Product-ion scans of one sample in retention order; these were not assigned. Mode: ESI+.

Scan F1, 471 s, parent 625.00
609.1581	61
597.3247	69
577.3542	53
569.1978	30
563.3749	69
511.2890	36
477.2829	31
475.2827	47
463.2674	32
441.2244	41
435.2355	52
433.2570	31
391.2454	37
389.2303	37
377.2299	31
333.2031	45
314.2849	86
312.2693	77
302.2847	55
300.2690	100
288.2693	33
265.1078	43
207.0662	41
149.0242	35
123.0808	31
119.0860	30
112.1123	35
91.0548	30

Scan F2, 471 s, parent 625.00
609.1582	70
597.3259	52
577.3528	54
569.1963	37
563.3742	84
535.2533	33
511.2866	41
475.2781	36
463.2674	32
441.2250	43
435.2778	33
435.2375	37
433.2561	37
391.3319	40
391.2440	41
377.2288	32
333.2041	48
329.1367	46
314.2838	83
312.2688	77
302.2843	55
300.2688	100
265.1080	42
207.0661	45
149.0237	36
123.0807	36
112.1127	37
91.0546	33

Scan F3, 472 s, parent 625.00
609.1579	80
597.3248	33
577.3545	50
569.1963	37
563.3743	99
535.2550	44
511.2871	52
475.2786	34
463.2677	34
435.2747	39
433.2549	39
391.3320	48
391.2453	38
389.2298	32
377.2293	32
333.2040	50
329.1375	54
314.2845	85
312.2689	82
302.2840	66
300.2694	100
265.1085	40
207.0658	51
149.0236	35
123.0804	33
119.0865	34
112.1126	37
91.0546	33

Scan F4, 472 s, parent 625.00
609.1586	63
577.3525	38
569.1972	28
564.3796	27
563.3755	100
535.2546	31
521.3059	23
511.2877	45
489.2971	23
463.2686	26
435.2759	26
433.2552	29
391.3330	32
391.2451	29
389.2305	26
377.2300	24
333.2041	40
329.1369	44
314.2842	63
312.2692	61
302.2852	54
300.2691	74
265.1077	27
207.0660	34
149.0237	28
123.0811	26
112.1125	28
91.0549	24

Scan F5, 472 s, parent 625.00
609.1580	56
577.3538	28
569.1982	28
564.3792	25
563.3758	100
511.2871	36
489.2984	21
463.2692	19
433.2559	26
405.2277	19
391.2438	24
389.2310	21
377.2296	20
375.2172	18
335.2197	18
333.2039	36
329.1367	33
314.2844	59
312.2688	46
302.2843	44
300.2692	60
288.2690	19
265.1067	21
207.0655	30
149.0241	22
123.0810	22
112.1123	23
91.0545	18

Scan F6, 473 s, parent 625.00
610.1614	16
609.1589	59
577.3515	22
569.1976	27
564.3788	27
563.3760	100
511.2879	29
489.3037	16
463.2669	18
435.2694	16
433.2550	23
409.1793	21
391.2448	18
389.2301	18
377.2298	17
333.2038	28
329.1371	17
314.2842	50
312.2686	40
302.2852	33
300.2692	52
298.2531	16
288.2687	16
265.1085	19
207.0659	28
149.0241	19
123.0808	18
112.1125	21

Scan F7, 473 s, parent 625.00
610.1630	14
609.1576	56
577.3536	15
569.1982	27
564.3792	27
563.3762	100
511.2874	21
489.2968	20
463.2680	15
433.2557	16
409.1766	53
391.2432	15
389.2307	17
377.2312	15
335.2190	14
333.2036	24
331.1312	34
314.2846	42
312.2693	33
302.2841	20
300.2690	41
265.1074	17
229.0473	13
207.0658	26
175.0161	22
149.0234	17
123.0810	15
112.1126	16

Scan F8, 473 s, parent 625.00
610.1620	12
609.1584	47
569.1998	26
564.3795	25
563.3762	89
511.2879	13
489.3013	17
467.2628	11
463.2666	11
433.2567	12
410.1807	20
409.1768	100
401.1736	16
389.2305	13
387.1956	14
335.2188	12
333.2044	19
331.1312	65
314.2842	30
312.2690	23
302.2843	13
300.2692	31
265.1074	16
229.0475	11
207.0656	21
175.0158	43
149.0237	14
112.1125	12

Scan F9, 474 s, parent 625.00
610.1615	8
609.1578	28
577.3513	7
569.1981	16
564.3795	18
563.3760	61
489.3015	13
463.2677	7
435.2735	7
410.1798	20
409.1762	100
401.1727	12
389.2283	7
387.1961	15
335.2198	7
333.2033	8
332.1345	10
331.1306	62
314.2843	18
312.2688	12
302.2841	8
300.2689	18
275.0688	11
265.1079	9
207.0661	14
175.0156	44
149.0240	8
112.1130	7

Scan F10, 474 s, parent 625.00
609.1584	22
569.2003	17
564.3806	20
563.3768	71
489.3020	15
467.2625	6
435.2756	7
410.1801	20
409.1764	100
401.1742	9
391.2449	6
389.2292	6
387.1953	13
335.2200	6
332.1343	9
331.1311	64
314.2850	15
312.2693	11
302.2848	6
300.2695	15
275.0689	10
265.1075	8
229.0483	6
207.0654	11
175.0157	45
149.0238	8
123.0810	6
112.1124	6

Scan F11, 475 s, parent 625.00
609.1581	21
577.3521	7
569.1998	20
564.3797	29
563.3768	100
519.3084	8
489.3018	21
467.2611	7
463.2681	7
435.2762	8
421.2572	7
410.1795	17
409.1763	87
391.2444	7
387.1961	13
377.2305	7
332.1345	8
331.1309	57
321.2049	7
314.2846	17
312.2686	12
302.2839	7
300.2693	18
275.0692	8
265.1073	8
207.0652	13
175.0159	39
149.0238	9

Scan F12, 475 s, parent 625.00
609.1587	17
607.4011	6
577.3531	6
569.2002	16
565.3806	6
564.3801	29
563.3772	100
519.3076	7
489.3029	23
463.2672	6
435.2733	6
421.2561	7
410.1806	8
409.1768	43
391.2448	7
387.1958	6
377.2296	6
331.1311	28
321.2041	7
314.2846	14
312.2691	11
302.2849	6
300.2691	15
265.1080	7
207.0664	12
175.0160	22
149.0237	8
112.1128	6

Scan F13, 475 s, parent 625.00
609.1584	14
607.3997	6
577.3510	5
569.2003	13
565.3797	7
564.3798	28
563.3768	100
555.3137	5
519.3095	6
490.3066	6
489.3030	26
463.2663	5
421.2567	7
409.1776	18
391.2448	6
389.2305	5
377.2304	5
331.1313	12
321.2039	7
314.2847	13
312.2693	9
302.2845	6
300.2690	13
265.1073	5
207.0661	10
175.0157	10
149.0237	7
123.0811	5

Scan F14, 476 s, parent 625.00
609.1605	10
607.4045	6
569.2021	7
565.3810	6
564.3820	30
563.3785	100
490.3061	7
489.3042	28
421.2583	7
409.1812	11
389.2318	6
377.2303	5
333.1703	6
321.2044	6
314.2857	13
312.2695	8
302.2852	7
300.2698	12
265.1095	6
207.0661	9
149.0239	6
117.0913	5
112.1129	7
109.1019	6
107.0855	5
95.0860	5
91.0545	5
59.0496	6

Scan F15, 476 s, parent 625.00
621.3796	5
609.1582	8
607.4004	6
577.3534	5
569.2002	7
565.3800	7
564.3799	29
563.3768	100
555.3146	5
490.3068	7
489.3027	29
463.2694	5
437.2151	5
421.2583	6
415.2346	5
409.1832	8
391.2448	5
333.1676	5
321.2049	5
314.2849	12
312.2690	7
302.2848	8
300.2690	10
265.1078	5
227.1293	4
207.0662	7
149.0240	5
112.1124	4

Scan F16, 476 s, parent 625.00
621.3828	4
609.1594	5
607.4016	6
577.3513	5
569.1994	5
565.3808	7
564.3801	28
563.3770	100
555.3142	4
533.3292	4
490.3069	7
489.3032	29
437.2148	4
421.2563	5
415.2340	4
409.1839	9
397.2225	4
389.2315	4
365.2309	4
333.1682	4
314.2845	11
312.2697	6
302.2848	9
300.2690	8
265.1079	4
207.0661	6
149.0241	4
112.1129	4

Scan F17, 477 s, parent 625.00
621.3815	5
607.4025	7
579.3504	4
577.3541	5
569.2014	5
565.3806	7
564.3803	27
563.3770	100
555.3148	4
533.3269	4
490.3067	7
489.3033	30
463.2684	4
421.2593	4
415.2336	3
409.1841	9
391.2451	4
389.2286	3
377.2305	3
365.2307	4
333.1687	3
314.2843	10
312.2692	6
302.2847	9
300.2690	7
265.1075	3
207.0653	5
112.1125	3

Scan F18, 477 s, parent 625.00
621.3812	5
607.4009	7
579.3495	4
577.3543	5
569.2006	4
565.3798	6
564.3799	28
563.3767	100
555.3126	4
533.3253	4
491.2993	4
490.3065	8
489.3033	34
463.2675	3
421.2571	4
409.1843	7
391.2453	4
389.2299	3
365.2307	4
335.2179	4
314.2849	11
312.2692	6
302.2848	8
300.2693	7
265.1082	3
207.0658	5
149.0238	4
112.1123	3

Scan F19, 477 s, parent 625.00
621.3818	5
607.4028	8
601.1323	8
579.3475	4
577.3530	5
569.2010	4
565.3814	6
564.3801	28
563.3774	100
533.3278	5
490.3073	9
489.3040	36
467.2361	4
449.2239	4
421.2573	4
409.1844	5
391.2452	4
389.2301	4
365.2308	4
335.2193	5
314.2847	10
312.2694	6
302.2850	6
300.2696	7
270.3166	4
229.0477	4
207.0662	7
149.0238	6

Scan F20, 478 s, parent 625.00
621.3824	5
607.4023	8
602.1357	5
601.1325	17
579.3508	4
577.3547	5
569.2015	4
565.3810	7
564.3801	28
563.3772	100
533.3300	5
490.3073	9
489.3039	39
449.2264	5
421.2578	4
413.1240	4
411.1998	4
401.1729	4
391.2439	4
335.2191	6
314.2847	9
312.2691	5
302.2847	5
300.2693	6
270.3161	6
229.0478	7
207.0660	9
149.0240	9

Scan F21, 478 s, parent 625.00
621.3810	6
607.4019	9
602.1362	8
601.1324	28
579.3488	4
577.3541	5
565.3800	7
564.3801	28
563.3768	100
533.3267	5
491.3033	4
490.3060	9
489.3038	40
421.2560	3
413.1236	6
411.2005	9
401.1747	4
391.2436	4
355.0821	4
335.2200	7
314.2849	9
312.2690	5
302.2851	4
300.2689	6
270.3165	6
229.0477	10
207.0658	13
149.0238	14

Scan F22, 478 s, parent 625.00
621.3822	5
607.4014	9
602.1356	14
601.1324	42
579.3491	4
577.3549	5
565.3803	6
564.3798	27
563.3770	100
533.3272	5
491.3042	4
490.3070	10
489.3037	40
413.1242	8
411.2000	15
389.2294	4
355.0825	5
335.2193	7
331.1943	4
314.2844	9
312.2691	5
302.2839	4
300.2693	6
297.0399	4
270.3163	5
229.0476	13
207.0657	18
149.0239	18

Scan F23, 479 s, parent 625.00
621.3798	6
607.4009	11
603.1374	4
602.1356	19
601.1321	63
577.3551	5
565.3798	7
564.3796	28
563.3766	100
561.1403	5
533.3268	5
491.3052	4
490.3066	10
489.3034	42
413.1235	10
412.2029	4
411.1998	22
389.2297	4
355.0816	7
335.2201	6
314.2845	10
312.2694	5
302.2851	4
300.2695	6
297.0400	6
229.0478	19
207.0659	25
149.0238	24

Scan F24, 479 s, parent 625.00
621.3828	6
617.1014	5
607.4025	11
603.1379	6
602.1359	25
601.1324	83
577.3557	6
565.3809	7
564.3799	29
563.3771	100
561.1392	6
533.3266	5
490.3077	10
489.3039	43
437.1941	6
413.1233	12
412.2038	5
411.2002	24
355.0819	8
335.2199	7
314.2853	10
312.2688	6
300.2691	7
297.0397	7
229.0479	23
207.0660	33
149.0240	31
119.0861	6

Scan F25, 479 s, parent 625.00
621.3826	7
617.1028	6
607.4022	12
603.1379	6
602.1356	28
601.1320	91
577.3536	6
565.3795	7
564.3801	28
563.3770	100
561.1402	6
533.3282	6
490.3071	10
489.3037	43
437.1942	18
413.1234	13
411.1998	22
389.2300	5
355.0814	8
335.2198	6
314.2846	12
312.2695	6
300.2689	7
297.0402	8
229.0479	24
207.0658	36
149.0239	34
119.0857	11

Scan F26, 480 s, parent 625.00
621.3810	8
607.4018	14
603.1370	6
602.1351	27
601.1317	88
577.3539	6
565.3790	7
564.3796	27
563.3764	100
533.3262	7
490.3059	10
489.3031	42
438.1979	10
437.1938	40
413.1234	12
411.1994	19
391.2446	6
389.2288	6
355.0815	8
335.2195	7
314.2841	12
312.2684	7
300.2690	7
297.0394	7
229.0474	23
207.0656	35
149.0238	32
119.0858	23

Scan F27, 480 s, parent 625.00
621.3801	8
607.4012	15
602.1352	23
601.1320	78
577.3544	7
565.3795	7
564.3796	29
563.3766	100
533.3256	7
490.3063	10
489.3031	41
447.2704	6
438.1972	15
437.1939	61
413.1232	10
411.1998	17
391.2442	7
389.2290	6
355.0815	7
335.2199	9
314.2845	14
312.2685	8
302.2838	6
300.2689	8
229.0472	19
207.0657	32
149.0236	27
119.0858	33

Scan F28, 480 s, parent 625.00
621.3804	9
607.4025	18
602.1356	19
601.1323	63
577.3540	9
565.3788	7
564.3797	28
563.3769	100
533.3262	7
490.3062	9
489.3030	39
447.2694	7
438.1976	18
437.1942	74
413.1237	8
411.2001	19
391.2456	8
389.2297	7
335.2197	12
314.2847	15
312.2690	8
302.2844	7
300.2691	9
268.2068	7
229.0477	16
207.0658	28
149.0237	22
119.0859	37

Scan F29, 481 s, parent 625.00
621.3824	11
607.4020	19
602.1361	14
601.1334	45
577.3560	10
564.3796	28
563.3771	100
533.3291	9
490.3068	9
489.3034	37
447.2711	9
438.1973	16
437.1945	70
411.1999	27
391.2461	9
377.2293	7
335.2193	16
326.2851	8
317.2103	8
314.2847	18
312.2694	9
302.2847	11
300.2687	10
268.2064	9
229.0479	12
207.0659	22
149.0239	18
119.0860	33

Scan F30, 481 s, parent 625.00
621.3813	12
607.4003	21
601.1327	28
577.3527	11
564.3802	28
563.3763	100
533.3248	10
490.3068	8
489.3031	35
447.2717	10
438.1974	12
437.1937	50
421.2573	8
411.1996	36
391.2455	11
389.2301	8
335.2195	18
326.2851	10
317.2096	9
314.2846	21
312.2683	10
302.2845	14
300.2690	13
268.2067	9
229.0477	9
207.0660	17
149.0237	14
119.0859	27

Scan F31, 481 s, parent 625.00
621.3824	14
607.4011	21
601.1328	14
577.3557	14
564.3798	26
563.3768	100
533.3326	11
491.3001	11
489.3025	32
447.2729	11
437.1949	30
412.2038	10
411.2001	51
405.2260	10
391.2458	14
389.2300	11
335.2201	20
326.2849	11
317.2100	9
314.2853	31
312.2693	12
302.2850	16
300.2693	17
207.0666	13
149.0238	11
123.0812	9
119.0860	19
112.1129	9

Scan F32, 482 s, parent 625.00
621.3817	15
607.3981	27
577.3533	15
564.3788	28
563.3761	100
533.3270	14
491.2987	12
489.3018	31
447.2717	15
437.1962	17
435.2710	10
433.2550	11
412.2029	15
411.1993	76
399.2006	11
391.2439	17
389.2296	14
335.2185	19
333.2037	10
326.2852	14
314.2846	42
312.2685	14
302.2843	18
300.2691	20
207.0657	10
149.0240	11
119.0856	15
91.0545	10

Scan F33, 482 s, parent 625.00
621.3820	17
607.3962	27
577.3545	19
564.3791	26
563.3763	98
533.3262	15
491.2995	13
489.3013	27
477.2824	11
447.2713	17
412.2029	18
411.1996	100
391.2439	17
389.2302	17
377.2304	12
337.2340	20
335.2189	21
333.2039	12
326.2852	16
314.2849	50
312.2692	15
302.2845	18
300.2688	24
123.0811	12
121.1013	12
119.0858	14
107.0862	11
91.0547	12

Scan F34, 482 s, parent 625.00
621.3831	15
607.3967	22
577.3535	18
564.3797	22
563.3757	79
533.3276	12
491.2965	13
489.3015	23
447.2720	17
435.2729	12
433.2563	13
412.2033	20
411.1996	100
391.2448	17
389.2289	15
353.2006	22
337.2343	47
335.2189	20
333.2033	13
326.2848	15
316.2999	18
314.2846	50
312.2699	16
302.2854	15
300.2689	19
121.1012	12
119.0856	13
91.0543	11

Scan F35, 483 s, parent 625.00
621.3812	13
607.4011	17
577.3527	19
564.3794	19
563.3760	73
491.3002	15
489.2982	19
447.2723	17
412.2022	18
411.1996	90
391.2453	19
389.2301	17
359.2180	17
353.2005	44
338.2380	19
337.2346	100
335.2193	21
333.2046	15
326.2848	14
316.3001	28
314.2847	50
312.2690	14
302.2854	16
300.2689	20
121.1016	13
119.0857	14
95.0859	14
91.0542	14

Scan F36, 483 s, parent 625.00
621.3837	10
607.3987	11
577.3516	14
564.3785	13
563.3751	48
533.2505	12
491.2987	12
489.2993	12
447.2694	16
437.1963	11
411.1989	47
391.2450	13
389.2298	12
359.2182	17
353.2003	46
338.2377	20
337.2339	100
335.2191	17
333.2038	12
326.2851	10
316.2998	23
314.2844	38
312.2681	11
302.2840	11
300.2689	14
119.0862	13
95.0860	12
91.0548	12

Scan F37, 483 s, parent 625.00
621.3810	9
577.3520	13
564.3790	10
563.3752	39
533.2492	18
491.2960	13
489.2944	10
447.2720	13
433.2563	10
411.1999	29
399.2002	11
391.2440	11
389.2301	11
359.2175	17
353.1998	43
338.2375	19
337.2342	100
335.2181	14
333.2045	13
326.2845	10
316.2997	18
314.2846	36
312.2690	10
302.2850	10
300.2692	11
268.2641	13
119.0858	10
95.0858	10

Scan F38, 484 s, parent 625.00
577.3546	14
564.3791	11
563.3754	39
533.2495	26
491.2981	14
489.2948	11
463.2704	10
447.2727	14
433.2549	10
411.2003	27
399.1992	13
391.2447	13
389.2300	11
359.2174	16
353.2002	40
338.2372	18
337.2346	100
335.2183	13
333.2046	14
326.2849	11
316.2993	15
314.2845	39
312.2691	12
302.2851	12
300.2690	12
268.2643	55
95.0860	12
91.0547	11

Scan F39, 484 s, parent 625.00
577.3549	10
563.3751	27
533.2498	18
491.2988	10
489.2930	10
473.3005	11
451.3157	10
447.2727	12
433.2571	9
411.1995	26
399.2006	10
391.2452	11
389.2281	9
359.2173	8
353.2002	20
338.2371	9
337.2346	52
335.2187	9
333.2044	12
326.2844	9
316.2997	9
314.2850	28
312.2687	9
302.2852	10
300.2693	10
269.2672	18
268.2641	100
95.0860	8

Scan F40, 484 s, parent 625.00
577.3531	7
563.3746	15
533.2499	8
491.2986	7
489.2856	6
473.3002	9
463.2685	5
451.3162	7
447.2724	7
412.2031	5
411.1993	25
391.2442	6
389.2302	6
353.1992	6
337.2343	16
333.2038	8
326.2842	6
314.2844	17
312.2691	6
302.2851	7
300.2693	6
269.2672	18
268.2641	100
230.1176	5
123.0808	5
112.1128	6
95.0855	5
91.0547	5

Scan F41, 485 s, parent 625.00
577.3575	5
563.3757	13
533.2524	4
491.2996	7
489.2848	4
473.3007	8
463.2675	4
451.3177	7
447.2713	7
433.2551	5
412.2028	6
411.1997	30
391.2454	6
389.2314	5
337.2341	7
333.2043	7
326.2846	6
314.2849	15
312.2697	6
302.2852	7
300.2701	6
269.2679	18
268.2643	100
230.1191	7
135.0808	5
123.0808	5
121.1012	4
112.1125	5

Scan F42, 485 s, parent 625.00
563.3745	15
491.2981	9
489.2851	5
477.2796	5
473.3001	8
469.2867	5
451.3165	8
449.2870	5
447.2726	9
433.2569	6
412.2039	9
411.2000	43
391.2446	8
389.2298	6
333.2041	9
326.2846	7
314.2849	19
312.2701	7
302.2848	9
300.2695	7
269.2676	18
268.2645	100
230.1181	10
207.0663	6
135.0814	6
123.0803	6
112.1123	6
109.1015	5

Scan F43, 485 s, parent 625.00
563.3750	20
561.3579	10
535.3242	9
491.2981	14
447.2724	14
435.2709	8
433.2577	10
423.2008	12
412.2027	13
411.1997	64
391.2440	11
389.2308	10
333.2041	13
326.2838	11
314.2850	31
312.2686	11
302.2846	13
300.2701	11
269.2675	17
268.2642	100
230.1180	14
207.0660	8
135.0811	11
123.0809	10
121.1017	9
119.0858	9
112.1127	9
109.1017	9

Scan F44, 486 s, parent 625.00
563.3743	39
561.3577	22
535.3247	17
491.2975	29
463.2697	18
447.2723	27
433.2570	20
423.1996	24
412.2027	19
411.2001	96
391.2440	26
389.2303	19
333.2039	26
326.2852	29
316.3005	21
314.2848	59
312.2686	20
302.2848	26
300.2695	24
292.1718	24
269.2676	17
268.2643	100
230.1178	18
207.0666	19
135.0814	21
123.0808	19
121.1016	17
91.0547	17

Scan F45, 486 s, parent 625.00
621.3801	31
563.3742	56
561.3591	36
550.3340	29
535.3262	28
491.2989	42
449.2858	29
447.2710	43
433.2569	29
423.2003	28
411.1999	100
391.2445	39
389.2296	30
366.1691	35
333.2047	40
328.3003	27
326.2850	45
316.3000	37
314.2854	87
312.2687	34
302.2850	42
300.2692	36
292.1707	35
268.2644	65
207.0668	32
135.0811	27
123.0808	32
112.1131	29

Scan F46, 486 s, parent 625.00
621.3810	31
563.3740	56
561.3596	46
550.3346	29
491.2975	47
447.2718	48
435.2731	30
433.2565	34
411.1999	78
391.2469	41
389.2307	36
366.1682	83
333.2045	47
328.3008	34
326.2847	57
316.3008	47
314.2849	100
312.2687	44
302.2848	44
300.2692	40
265.1076	31
207.0663	39
135.0810	32
123.0808	35
121.1009	31
112.1127	29
109.1017	28
107.0868	29

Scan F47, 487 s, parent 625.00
621.3825	22
563.3730	42
561.3591	33
491.2967	30
449.2852	23
447.2727	30
433.2556	25
411.2000	35
391.2450	26
389.2296	21
367.1711	21
366.1685	100
333.2043	31
328.2997	22
326.2847	35
316.2998	25
314.2850	72
312.2690	24
302.2845	32
300.2693	27
265.1084	34
207.0658	30
149.0237	23
135.0807	21
125.0604	27
123.0811	23
121.1016	21
112.1130	21

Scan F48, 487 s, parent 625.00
563.3726	31
561.3581	31
535.3244	20
529.1840	20
491.2985	26
477.2819	17
447.2716	25
433.2552	17
411.1995	18
391.2432	22
389.2309	17
367.1718	21
366.1680	100
333.2033	23
328.2997	19
326.2844	30
316.2994	17
314.2845	57
312.2691	20
302.2844	28
300.2692	21
265.1079	41
207.0657	27
149.0238	19
135.0810	22
125.0602	25
123.0810	19
112.1124	19

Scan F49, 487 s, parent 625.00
563.3744	37
561.3595	34
535.3217	19
529.1843	31
491.2981	26
477.2799	18
447.2727	25
435.2704	18
433.2576	20
391.2439	23
389.2313	19
377.2299	19
367.1724	22
366.1680	100
333.2040	22
328.3010	20
326.2846	34
314.2851	65
312.2686	24
302.2852	32
300.2692	22
265.1079	60
207.0663	33
149.0239	22
135.0812	23
125.0603	23
123.0804	18
112.1123	19

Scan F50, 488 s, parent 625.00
563.3731	50
561.3574	46
535.3245	29
529.1850	51
491.2990	39
477.2825	26
449.2869	28
447.2719	36
435.2722	26
433.2569	28
401.1738	45
391.2460	34
377.2312	31
366.1684	100
333.2042	30
329.2982	27
328.2996	30
326.2849	48
314.2846	91
312.2698	29
302.2852	53
300.2690	29
265.1078	90
207.0661	46
149.0241	32
135.0814	35
123.0813	29
112.1128	26

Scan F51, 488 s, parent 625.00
563.3727	58
561.3588	52
535.3238	31
529.1845	41
491.2983	45
449.2875	32
447.2713	42
433.2549	32
411.2018	45
401.1740	79
391.2454	41
389.2314	32
377.2282	31
366.1677	66
337.2338	34
333.2040	34
329.2309	31
328.3004	35
326.2848	62
314.2845	97
312.2686	36
302.2848	57
300.2691	31
265.1079	100
207.0661	53
149.0241	31
135.0808	34
123.0813	33

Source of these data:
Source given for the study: cover crops
Study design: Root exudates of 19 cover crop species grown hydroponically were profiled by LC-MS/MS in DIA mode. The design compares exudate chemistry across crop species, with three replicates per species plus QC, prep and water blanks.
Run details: material: root exudate; setting: hydroponic; method: UPLC T3 column, positive mode, Q-TOF DIA
Study: CoverCrop RootExudates LCMS/MS DIA
Repository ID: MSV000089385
